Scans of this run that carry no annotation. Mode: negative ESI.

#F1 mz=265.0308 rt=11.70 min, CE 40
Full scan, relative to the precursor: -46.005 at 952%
strong (>30%): 133.009 221.023 265.033 131.014
medium (5-30%): 142.925 247.021 245.022

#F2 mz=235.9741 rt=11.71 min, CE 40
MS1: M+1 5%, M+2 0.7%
strong (>30%): 59.014
medium (5-30%): 191.984
weak (<5%): 235.974 208.951 60.017

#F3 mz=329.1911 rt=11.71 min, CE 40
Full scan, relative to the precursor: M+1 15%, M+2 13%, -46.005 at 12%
strong (>30%): 302.298 141.928 142.925 329.191 80.969 218.898 149.123 119.900 149.137

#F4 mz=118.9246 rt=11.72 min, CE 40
strong (>30%): 118.925
weak (<5%): 101.924 99.926 102.930 100.118

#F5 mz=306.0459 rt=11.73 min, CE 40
strong (>30%): 288.034 174.024 175.021 306.045
medium (5-30%): 131.014 262.039 130.017 98.853 170.982 101.137

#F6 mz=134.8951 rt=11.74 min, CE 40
strong (>30%): 134.895
medium (5-30%): 99.926
weak (<5%): 117.919

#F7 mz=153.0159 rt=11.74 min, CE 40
strong (>30%): 133.009
medium (5-30%): 153.017
weak (<5%): 72.961 54.026 120.978 131.965

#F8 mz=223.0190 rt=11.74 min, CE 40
strong (>30%): 223.021 89.003
medium (5-30%): 213.187 70.890 51.964 159.034

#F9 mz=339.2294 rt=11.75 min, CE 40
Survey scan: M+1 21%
strong (>30%): 339.230
medium (5-30%): 127.666 119.681 103.392 153.014 267.733

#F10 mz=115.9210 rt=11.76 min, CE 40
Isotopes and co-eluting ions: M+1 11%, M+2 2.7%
strong (>30%): 115.921 99.926
weak (<5%): 100.926

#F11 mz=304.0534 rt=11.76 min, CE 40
strong (>30%): 173.028 174.024 286.043 55.955 88.875

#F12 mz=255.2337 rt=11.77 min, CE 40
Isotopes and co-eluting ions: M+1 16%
strong (>30%): 255.234
weak (<5%): 255.297 255.149

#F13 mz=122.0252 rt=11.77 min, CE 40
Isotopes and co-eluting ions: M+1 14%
strong (>30%): 94.030 122.025 66.035
medium (5-30%): 68.953 65.976

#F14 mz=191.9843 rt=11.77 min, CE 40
strong (>30%): 59.014
weak (<5%): 66.650 109.836 90.518

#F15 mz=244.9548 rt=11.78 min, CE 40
strong (>30%): 142.925 244.955
medium (5-30%): 143.926
weak (<5%): 141.929 57.024

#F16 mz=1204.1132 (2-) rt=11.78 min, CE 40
strong (>30%): 1195.095 1194.570 1195.605 957.072 1193.971 302.298 2334.098
medium (5-30%): 339.470 263.872 271.742

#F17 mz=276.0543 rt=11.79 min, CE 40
strong (>30%): 131.014 130.018 145.029 276.055 144.034
medium (5-30%): 232.048 142.925 90.102 240.240 150.198

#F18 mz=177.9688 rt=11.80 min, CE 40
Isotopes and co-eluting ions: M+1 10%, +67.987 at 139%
strong (>30%): 59.014
medium (5-30%): 169.013 99.397 93.184 166.383

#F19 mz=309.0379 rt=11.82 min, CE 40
strong (>30%): 142.925 291.029 177.017 80.003 292.766

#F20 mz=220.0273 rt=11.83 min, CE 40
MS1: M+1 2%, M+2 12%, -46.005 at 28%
strong (>30%): 220.027
medium (5-30%): 89.003 88.006
weak (<5%): 143.926 202.851 202.017 175.951 102.087

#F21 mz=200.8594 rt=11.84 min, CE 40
strong (>30%): 99.926 200.860
weak (<5%): 59.014 100.926 155.145

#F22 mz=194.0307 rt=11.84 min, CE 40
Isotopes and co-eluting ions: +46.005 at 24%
strong (>30%): 130.017 59.014 131.015 175.025 149.122

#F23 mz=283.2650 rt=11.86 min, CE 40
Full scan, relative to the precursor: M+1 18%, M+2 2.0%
strong (>30%): 283.265
weak (<5%): 283.342 283.192 283.206

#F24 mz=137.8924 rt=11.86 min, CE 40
strong (>30%): 137.892
medium (5-30%): 90.205 78.579 72.551 100.822 115.759 89.769 66.340 60.082 92.228

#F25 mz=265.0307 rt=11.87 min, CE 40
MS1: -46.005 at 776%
strong (>30%): 133.009 265.030
medium (5-30%): 221.022 131.014 142.925 247.022

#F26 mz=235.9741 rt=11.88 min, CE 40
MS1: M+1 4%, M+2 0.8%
strong (>30%): 59.014
medium (5-30%): 191.985 177.092 235.974
weak (<5%): 192.116 208.951 60.017 148.053 218.095

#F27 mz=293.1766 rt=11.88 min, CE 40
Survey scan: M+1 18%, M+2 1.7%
strong (>30%): 221.155 236.106 220.147
medium (5-30%): 293.176 71.014 205.124 192.116
weak (<5%): 177.093 222.157 237.110

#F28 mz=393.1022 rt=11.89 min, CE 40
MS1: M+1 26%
strong (>30%): 99.926 393.103 116.929
medium (5-30%): 171.948 302.310 310.109 202.975

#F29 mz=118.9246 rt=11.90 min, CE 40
strong (>30%): 118.925
weak (<5%): 101.924 99.926

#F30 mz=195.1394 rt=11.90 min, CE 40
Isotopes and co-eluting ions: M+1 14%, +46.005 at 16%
strong (>30%): 195.140
medium (5-30%): 176.895 131.014 132.013 177.018
weak (<5%): 167.145 88.968 150.192

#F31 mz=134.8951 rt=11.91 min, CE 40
strong (>30%): 134.895
medium (5-30%): 99.926

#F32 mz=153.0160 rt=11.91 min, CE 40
strong (>30%): 133.010
medium (5-30%): 153.016 131.922
weak (<5%): 129.835 90.125

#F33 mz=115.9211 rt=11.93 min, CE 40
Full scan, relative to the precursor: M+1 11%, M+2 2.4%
strong (>30%): 115.921 99.926
weak (<5%): 100.926

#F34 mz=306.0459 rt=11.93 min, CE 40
strong (>30%): 288.035 174.025 175.020
medium (5-30%): 131.014 306.045 130.018 291.704 85.967 141.873 208.775

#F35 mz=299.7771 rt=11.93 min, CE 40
strong (>30%): 199.852 299.775
medium (5-30%): 202.207 119.909

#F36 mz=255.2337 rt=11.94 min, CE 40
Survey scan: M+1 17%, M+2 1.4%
strong (>30%): 255.234
weak (<5%): 255.303 255.171 255.149

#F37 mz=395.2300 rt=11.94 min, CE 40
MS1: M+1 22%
strong (>30%): 59.014 141.143 80.966 83.940 112.897

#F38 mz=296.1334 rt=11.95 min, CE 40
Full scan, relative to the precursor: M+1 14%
strong (>30%): 68.843 97.229 257.138 67.521 71.121

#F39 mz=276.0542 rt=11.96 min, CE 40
strong (>30%): 131.014 130.017 276.055 144.034 232.046 145.030
medium (5-30%): 143.925 194.094 236.833 71.943

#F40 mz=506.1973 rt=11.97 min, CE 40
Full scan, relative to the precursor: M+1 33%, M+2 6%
strong (>30%): 473.024 479.326 50.412 167.269 138.173 55.817 55.731

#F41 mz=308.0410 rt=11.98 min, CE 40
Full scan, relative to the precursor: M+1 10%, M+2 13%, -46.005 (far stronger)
strong (>30%): 290.029 176.019 177.017 142.925 302.298 80.965 129.906

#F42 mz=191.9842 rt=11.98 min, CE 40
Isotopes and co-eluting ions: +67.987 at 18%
strong (>30%): 59.014
medium (5-30%): 110.529 142.548 117.806
weak (<5%): 94.636 143.056 52.278 56.120 56.541

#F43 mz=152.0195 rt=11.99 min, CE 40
strong (>30%): 132.013 133.010
medium (5-30%): 152.019 85.102 72.978

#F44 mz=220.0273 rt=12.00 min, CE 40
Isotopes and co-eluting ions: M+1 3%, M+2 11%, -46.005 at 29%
strong (>30%): 220.027
medium (5-30%): 89.002 143.926
weak (<5%): 88.006 117.929 87.007 176.020 202.017 142.925 118.925

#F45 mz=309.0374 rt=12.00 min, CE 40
strong (>30%): 142.925 302.307 202.995 98.134 95.068

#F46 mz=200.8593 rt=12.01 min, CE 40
strong (>30%): 99.926 200.860
weak (<5%): 59.014 100.926 99.905

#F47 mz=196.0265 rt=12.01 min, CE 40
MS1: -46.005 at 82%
strong (>30%): 132.013 133.010 176.020 65.002 177.017
medium (5-30%): 178.017

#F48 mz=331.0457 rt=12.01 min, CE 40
strong (>30%): 142.926 313.037
medium (5-30%): 331.045 141.929 51.990 180.096

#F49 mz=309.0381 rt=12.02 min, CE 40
strong (>30%): 291.032 290.805 99.055 100.126 105.057

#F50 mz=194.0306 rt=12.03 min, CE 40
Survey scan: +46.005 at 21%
strong (>30%): 59.014 131.015 176.896 101.137 176.020 130.018 179.995 129.909

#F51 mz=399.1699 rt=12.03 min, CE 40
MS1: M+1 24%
strong (>30%): 154.948
medium (5-30%): 399.172 199.854 64.966 287.908 53.002 104.036 181.897

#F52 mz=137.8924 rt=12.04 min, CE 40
strong (>30%): 137.892
medium (5-30%): 96.947 110.625 114.183 102.793 124.125 80.817

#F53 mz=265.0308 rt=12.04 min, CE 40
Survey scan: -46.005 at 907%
strong (>30%): 133.010
medium (5-30%): 265.031 221.024 131.014 247.021 142.926 63.971 132.014 75.078 124.921

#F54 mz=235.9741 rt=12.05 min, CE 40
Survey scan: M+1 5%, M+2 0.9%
strong (>30%): 59.014
medium (5-30%): 191.985
weak (<5%): 235.974 208.951 60.017

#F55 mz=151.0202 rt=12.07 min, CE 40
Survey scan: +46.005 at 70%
strong (>30%): 131.014 132.013
medium (5-30%): 136.017 118.900 151.022 108.023

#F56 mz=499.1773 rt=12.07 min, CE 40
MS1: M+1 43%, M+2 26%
strong (>30%): 499.177 302.290
medium (5-30%): 435.229 231.068 373.345 59.904 324.806 122.976

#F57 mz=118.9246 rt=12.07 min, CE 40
strong (>30%): 118.925
weak (<5%): 101.924 99.926 101.931

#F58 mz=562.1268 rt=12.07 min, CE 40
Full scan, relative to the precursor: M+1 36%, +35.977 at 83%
strong (>30%): 502.107 340.789 467.859 511.925 77.916 175.817

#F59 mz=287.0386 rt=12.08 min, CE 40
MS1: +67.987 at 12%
strong (>30%): 287.039
medium (5-30%): 142.925 90.894 120.126

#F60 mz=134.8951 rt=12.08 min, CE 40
strong (>30%): 134.895
medium (5-30%): 99.926
weak (<5%): 117.919

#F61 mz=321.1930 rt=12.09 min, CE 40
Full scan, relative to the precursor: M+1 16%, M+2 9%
strong (>30%): 321.193 303.183 76.970
medium (5-30%): 94.981 287.150 150.989 142.925 305.162
weak (<5%): 136.974 134.995

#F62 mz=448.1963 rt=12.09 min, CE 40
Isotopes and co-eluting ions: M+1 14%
strong (>30%): 59.014 307.945 172.198 56.056

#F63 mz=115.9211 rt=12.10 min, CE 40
strong (>30%): 115.921 99.926
weak (<5%): 100.926

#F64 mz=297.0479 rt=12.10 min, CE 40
strong (>30%): 297.048 149.010 264.985
medium (5-30%): 116.929 106.997 274.228 69.018

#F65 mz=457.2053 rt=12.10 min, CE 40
strong (>30%): 302.294 185.064 56.271 86.363 93.085 50.770 126.272 114.182

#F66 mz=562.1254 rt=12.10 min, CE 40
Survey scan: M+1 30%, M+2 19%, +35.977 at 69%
strong (>30%): 502.107 260.924 257.837 526.638 247.994

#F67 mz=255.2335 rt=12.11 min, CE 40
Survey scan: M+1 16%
strong (>30%): 255.234
weak (<5%): 255.297

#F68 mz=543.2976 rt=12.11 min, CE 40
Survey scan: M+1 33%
strong (>30%): 157.124 131.014 477.407 289.989

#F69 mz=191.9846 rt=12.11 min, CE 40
strong (>30%): 59.014
medium (5-30%): 71.188 132.014
weak (<5%): 182.335 145.821 50.686

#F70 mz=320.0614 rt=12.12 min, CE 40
strong (>30%): 302.287 302.050 276.129 54.022

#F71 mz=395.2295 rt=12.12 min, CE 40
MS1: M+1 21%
strong (>30%): 59.014 83.546 81.725 122.742 70.965 119.544 94.216 67.224

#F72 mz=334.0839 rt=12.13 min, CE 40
strong (>30%): 157.124 59.014 334.084
medium (5-30%): 101.138 133.114

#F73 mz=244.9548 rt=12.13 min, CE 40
strong (>30%): 142.925 244.955
medium (5-30%): 143.926
weak (<5%): 214.946 188.171 170.938 141.929 111.878

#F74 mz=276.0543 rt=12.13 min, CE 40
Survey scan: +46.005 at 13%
strong (>30%): 131.014 130.018 276.055 145.029 144.033 232.048
medium (5-30%): 142.925 258.044 274.191

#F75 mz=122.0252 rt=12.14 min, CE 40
strong (>30%): 94.030 122.025
medium (5-30%): 66.035

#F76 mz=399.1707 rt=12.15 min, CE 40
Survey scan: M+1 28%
strong (>30%): 154.948
medium (5-30%): 399.171 277.718 221.957 123.943

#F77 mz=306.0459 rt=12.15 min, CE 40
strong (>30%): 288.036 174.025 175.021
medium (5-30%): 306.046 130.017 131.014 244.029 302.284 187.858

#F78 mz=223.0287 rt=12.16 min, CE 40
strong (>30%): 223.030
medium (5-30%): 166.064 74.991 195.140 149.010 179.013 89.003 93.002
weak (<5%): 206.999 120.074

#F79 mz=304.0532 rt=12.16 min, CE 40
strong (>30%): 286.043 174.025 173.028 287.039 302.282 304.049 146.036

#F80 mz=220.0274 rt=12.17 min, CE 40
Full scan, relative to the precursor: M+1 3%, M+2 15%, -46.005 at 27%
strong (>30%): 220.027
medium (5-30%): 89.003
weak (<5%): 143.926 87.007 88.006 202.017 117.929 202.851 118.927

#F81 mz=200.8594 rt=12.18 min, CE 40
strong (>30%): 99.926 200.860
weak (<5%): 100.926 59.014

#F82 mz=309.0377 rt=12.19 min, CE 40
strong (>30%): 302.298 177.016 142.925 199.850 214.999 189.954 73.074 264.911

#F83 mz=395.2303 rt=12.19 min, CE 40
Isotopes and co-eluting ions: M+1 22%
strong (>30%): 302.283 303.996 294.797 59.014 59.959 388.227

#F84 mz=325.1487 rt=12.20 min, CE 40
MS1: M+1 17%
strong (>30%): 325.147 183.013
medium (5-30%): 54.400 289.186 52.775

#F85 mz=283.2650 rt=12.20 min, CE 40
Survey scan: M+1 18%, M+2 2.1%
strong (>30%): 283.265
weak (<5%): 283.102 283.192 283.339

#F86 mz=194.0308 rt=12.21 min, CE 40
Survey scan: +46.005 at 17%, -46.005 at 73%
strong (>30%): 59.014 130.017 155.572 80.475 109.137 72.400 59.391 87.769 52.604

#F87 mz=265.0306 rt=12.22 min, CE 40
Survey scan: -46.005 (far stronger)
strong (>30%): 133.010 265.033
medium (5-30%): 221.024 131.014 142.925 180.210 182.793 190.236 94.073

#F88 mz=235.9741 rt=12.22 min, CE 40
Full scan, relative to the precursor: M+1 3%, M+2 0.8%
strong (>30%): 59.014
medium (5-30%): 191.985
weak (<5%): 235.974 208.951 60.017

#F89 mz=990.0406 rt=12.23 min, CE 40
strong (>30%): 127.051 96.009 128.036 122.025 433.684 90.068 118.833 129.069

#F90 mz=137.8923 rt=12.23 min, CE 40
strong (>30%): 137.892
medium (5-30%): 98.357 82.390 99.936

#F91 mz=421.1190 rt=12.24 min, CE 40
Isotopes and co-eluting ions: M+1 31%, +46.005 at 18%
strong (>30%): 421.117 251.922 120.961
medium (5-30%): 243.925

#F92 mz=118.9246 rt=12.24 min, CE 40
strong (>30%): 118.925
weak (<5%): 101.924 99.926 101.931 88.003

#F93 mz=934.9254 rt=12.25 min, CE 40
strong (>30%): 96.009 127.052 128.035 87.057 129.068 208.110 912.879 407.490 115.936 431.294

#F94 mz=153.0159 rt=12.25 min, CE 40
strong (>30%): 133.010
medium (5-30%): 153.016
weak (<5%): 132.792 138.919 86.473 135.239 85.196 68.290 58.442

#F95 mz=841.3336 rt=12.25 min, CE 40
strong (>30%): 128.036 96.009 127.052 302.301 208.110 87.056 149.141 82.030 110.025 109.041

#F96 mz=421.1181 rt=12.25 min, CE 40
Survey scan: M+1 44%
strong (>30%): 421.120 251.923
medium (5-30%): 76.899 341.133 282.304 313.771 73.076

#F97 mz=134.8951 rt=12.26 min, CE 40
strong (>30%): 134.895
medium (5-30%): 99.926
weak (<5%): 117.919

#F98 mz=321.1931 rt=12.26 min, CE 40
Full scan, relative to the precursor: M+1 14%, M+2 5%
strong (>30%): 321.193 76.970 303.182
medium (5-30%): 150.990 94.981 142.925 302.299
weak (<5%): 305.159 74.991 287.149

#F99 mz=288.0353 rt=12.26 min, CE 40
strong (>30%): 288.035
medium (5-30%): 68.239 120.712 159.450 97.216 130.193 78.903

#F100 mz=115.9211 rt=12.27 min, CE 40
strong (>30%): 115.921 99.926
weak (<5%): 100.926

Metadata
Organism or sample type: Mus musculus
Acquired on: Thermo Q Exactive HF hybrid Orbitrap
Genotype: FMR1 knockout
Material: anterior cingulate cortex
Sample: sample source: Anterior Cingulate Cortex; chromatography: Reversed phase; Thermo Hypersil GOLD aQ (100 x 2.1mm,1.9um); treatment: KO
Dataset: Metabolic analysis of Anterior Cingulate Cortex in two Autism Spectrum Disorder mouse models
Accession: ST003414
